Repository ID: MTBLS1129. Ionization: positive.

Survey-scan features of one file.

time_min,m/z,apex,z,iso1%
0.60,401.064,3.8e3,-,-
0.60,126.524,3.6e3,-,-
0.60,394.978,3.3e3,-,-
0.60,208.973,3.2e3,-,-
0.61,237.989,2.1e4,-,-
0.61,117.519,1.2e4,-,-
0.61,156.020,1.1e4,-,-
0.61,120.019,8.5e3,-,-
0.61,239.009,7.7e3,-,-
0.61,94.040,4.5e3,-,-
0.61,375.022,3.2e3,-,-
0.61,290.973,3.1e3,-,-
0.61,499.028,5.9e3,-,-
0.61,88.001,4.1e3,-,-
0.61,247.138,3.3e3,-,-
0.63,347.024,7.7e3,-,-
0.63,422.024,4.1e3,-,-
0.64,404.015,7.6e3,1,15
0.64,213.015,4.0e3,-,-
0.64,298.045,5.4e3,-,-
0.65,229.155,1.3e4,-,-
0.65,218.980,5.0e3,-,-
0.65,255.942,3.4e3,-,-
0.65,230.187,9.2e3,-,-
0.65,276.987,4.4e3,-,-
0.65,185.113,3.5e3,-,-
0.66,290.019,4.5e3,-,-
0.67,150.076,5.3e3,-,-
0.67,282.119,1.6e4,-,-
0.67,405.209,1.5e4,1,18
0.67,428.284,3.3e3,1,26
0.68,211.524,5.1e3,-,-
0.68,209.023,4.1e3,-,-
0.68,125.516,3.6e3,-,-
0.69,232.013,8.8e3,-,-
0.69,269.529,7.5e3,2,25
0.69,273.038,6.9e3,-,-
0.69,370.052,6.0e3,1,14
0.69,258.035,5.8e3,-,-
0.69,167.997,5.1e3,-,-
